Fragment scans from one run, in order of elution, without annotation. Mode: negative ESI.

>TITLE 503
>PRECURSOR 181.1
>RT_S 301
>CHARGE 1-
m/z (Th)	I %
180.8	100

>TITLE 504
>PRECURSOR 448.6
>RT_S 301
m/z (Th)	I %
126.9	100

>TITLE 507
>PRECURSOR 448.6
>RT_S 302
m/z (Th)	I %
126.9	100

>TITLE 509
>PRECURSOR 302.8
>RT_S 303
m/z (Th)	I %
199.2	22
230.8	100
302.8	31

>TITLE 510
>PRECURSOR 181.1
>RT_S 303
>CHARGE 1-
m/z (Th)	I %
180.8	100

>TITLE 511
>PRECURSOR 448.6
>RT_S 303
m/z (Th)	I %
126.9	100

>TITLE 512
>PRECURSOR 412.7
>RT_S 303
m/z (Th)	I %
158.9	5
215.2	4
248.8	16
250.8	100
252.8	25
317.9	4

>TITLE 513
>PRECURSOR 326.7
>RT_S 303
m/z (Th)	I %
158.8	100
160.8	84

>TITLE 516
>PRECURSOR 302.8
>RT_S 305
m/z (Th)	I %
177.1	25
230.8	100

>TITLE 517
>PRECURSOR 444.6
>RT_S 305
m/z (Th)	I %
126.9	100

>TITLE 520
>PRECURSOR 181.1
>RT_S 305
m/z (Th)	I %
180.8	100

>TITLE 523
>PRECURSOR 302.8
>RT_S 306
m/z (Th)	I %
230.8	100
232.8	28

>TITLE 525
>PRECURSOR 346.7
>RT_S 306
m/z (Th)	I %
126.9	43
274.8	100

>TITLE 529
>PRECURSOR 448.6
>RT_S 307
m/z (Th)	I %
126.9	100

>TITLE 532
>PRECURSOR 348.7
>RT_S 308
m/z (Th)	I %
126.9	17
276.8	100
278.8	23

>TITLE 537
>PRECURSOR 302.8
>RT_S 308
m/z (Th)	I %
178.9	12
230.8	100
232.8	29

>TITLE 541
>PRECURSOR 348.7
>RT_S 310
m/z (Th)	I %
276.8	100
278.7	19
348.7	11

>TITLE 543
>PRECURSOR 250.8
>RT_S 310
m/z (Th)	I %
206.9	100

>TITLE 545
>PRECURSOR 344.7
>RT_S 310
m/z (Th)	I %
126.9	29
272.8	100
274.8	34

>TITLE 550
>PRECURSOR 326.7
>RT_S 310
m/z (Th)	I %
158.8	72
160.8	100

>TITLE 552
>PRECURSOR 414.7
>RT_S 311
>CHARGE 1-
m/z (Th)	I %
127.0	3
158.9	6
204.9	2
250.8	46
252.8	100
254.8	9

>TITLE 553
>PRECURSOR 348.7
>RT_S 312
m/z (Th)	I %
126.9	9
152.7	6
222.3	8
276.8	100
278.8	11

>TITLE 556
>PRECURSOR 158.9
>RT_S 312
m/z (Th)	I %
116.9	100

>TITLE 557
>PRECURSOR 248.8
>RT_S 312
m/z (Th)	I %
186.1	100

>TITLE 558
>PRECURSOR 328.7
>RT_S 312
m/z (Th)	I %
158.8	39
160.8	100

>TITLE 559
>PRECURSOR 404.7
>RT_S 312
m/z (Th)	I %
160.8	100
165.1	87
192.8	75
238.8	83

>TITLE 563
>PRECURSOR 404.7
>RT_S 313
m/z (Th)	I %
158.8	100
160.8	99
236.8	49
238.8	46

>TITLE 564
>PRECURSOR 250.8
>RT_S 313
m/z (Th)	I %
188.9	100

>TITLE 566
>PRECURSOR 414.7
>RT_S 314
m/z (Th)	I %
127.0	3
158.9	5
202.9	2
204.9	2
250.8	59
252.8	100
254.7	12

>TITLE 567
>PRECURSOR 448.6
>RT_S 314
m/z (Th)	I %
126.9	100

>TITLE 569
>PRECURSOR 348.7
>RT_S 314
m/z (Th)	I %
276.8	100
348.7	13

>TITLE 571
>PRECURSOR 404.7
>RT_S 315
m/z (Th)	I %
126.9	52
160.8	27
192.8	55
236.8	28
238.8	100

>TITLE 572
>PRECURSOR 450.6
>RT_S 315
m/z (Th)	I %
126.9	99
160.8	64
288.8	100

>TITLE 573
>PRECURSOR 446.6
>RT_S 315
m/z (Th)	I %
126.9	100
172.9	50

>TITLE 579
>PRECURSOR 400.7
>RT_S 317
m/z (Th)	I %
357.0	100

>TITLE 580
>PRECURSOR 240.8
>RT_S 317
m/z (Th)	I %
222.1	88
223.1	100

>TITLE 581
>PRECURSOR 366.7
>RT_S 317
m/z (Th)	I %
126.9	100

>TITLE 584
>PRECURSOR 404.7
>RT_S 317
m/z (Th)	I %
160.8	100
192.8	61
194.8	51
236.8	57
238.8	98
240.8	47

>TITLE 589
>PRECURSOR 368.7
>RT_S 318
m/z (Th)	I %
126.9	100

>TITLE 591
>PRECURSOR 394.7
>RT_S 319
m/z (Th)	I %
126.9	100

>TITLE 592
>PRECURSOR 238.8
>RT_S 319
m/z (Th)	I %
221.1	100

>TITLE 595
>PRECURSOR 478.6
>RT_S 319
m/z (Th)	I %
163.1	49
418.2	100

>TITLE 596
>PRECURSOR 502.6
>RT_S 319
m/z (Th)	I %
126.9	100
342.7	58
344.7	54
421.7	42
423.7	50
423.7	47

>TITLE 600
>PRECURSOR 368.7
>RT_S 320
m/z (Th)	I %
126.9	100

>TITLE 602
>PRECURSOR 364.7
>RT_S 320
m/z (Th)	I %
126.9	77
288.1	81
321.8	100

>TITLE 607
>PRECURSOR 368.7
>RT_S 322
m/z (Th)	I %
126.9	100
158.8	63

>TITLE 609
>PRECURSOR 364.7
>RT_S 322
m/z (Th)	I %
126.9	100

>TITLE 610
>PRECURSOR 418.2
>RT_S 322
m/z (Th)	I %
126.9	66
252.1	78
252.7	95
252.8	100
253.3	62
254.7	90
418.2	86

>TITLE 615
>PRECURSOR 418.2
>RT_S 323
m/z (Th)	I %
126.9	100
148.1	73
163.1	91
199.1	47
201.1	36
254.7	38
418.2	86

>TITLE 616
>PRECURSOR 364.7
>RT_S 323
m/z (Th)	I %
126.9	100
190.5	93

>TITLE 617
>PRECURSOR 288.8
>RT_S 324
m/z (Th)	I %
222.9	100

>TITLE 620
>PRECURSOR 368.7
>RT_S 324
m/z (Th)	I %
126.9	100

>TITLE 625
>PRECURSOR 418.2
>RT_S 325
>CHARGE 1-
m/z (Th)	I %
126.9	64
139.1	41
163.1	73
190.1	100
201.1	76
252.1	53
418.2	91

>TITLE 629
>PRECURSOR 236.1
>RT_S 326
m/z (Th)	I %
192.1	100

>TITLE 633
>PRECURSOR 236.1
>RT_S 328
m/z (Th)	I %
192.1	100

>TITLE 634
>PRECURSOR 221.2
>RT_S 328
m/z (Th)	I %
132.1	64
221.2	100

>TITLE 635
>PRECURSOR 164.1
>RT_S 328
m/z (Th)	I %
121.1	100

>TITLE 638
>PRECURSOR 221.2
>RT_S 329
m/z (Th)	I %
205.1	38
221.2	100
221.2	63

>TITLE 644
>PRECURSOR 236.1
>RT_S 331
m/z (Th)	I %
177.1	100

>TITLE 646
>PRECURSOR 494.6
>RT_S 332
m/z (Th)	I %
126.9	100
220.1	32
252.8	32

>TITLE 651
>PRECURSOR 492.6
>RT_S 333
m/z (Th)	I %
116.9	73
126.9	100

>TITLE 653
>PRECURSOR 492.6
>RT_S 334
m/z (Th)	I %
126.9	100
258.9	33

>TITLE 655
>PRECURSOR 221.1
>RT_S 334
m/z (Th)	I %
221.1	100

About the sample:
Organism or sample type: Asparagopsis taxiformis
Mass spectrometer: Bruker timsTOF
Sample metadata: material: gametophyte thalli; sampling year: 2022; time: Summer; extract: crude extract; temp: 24
Dataset: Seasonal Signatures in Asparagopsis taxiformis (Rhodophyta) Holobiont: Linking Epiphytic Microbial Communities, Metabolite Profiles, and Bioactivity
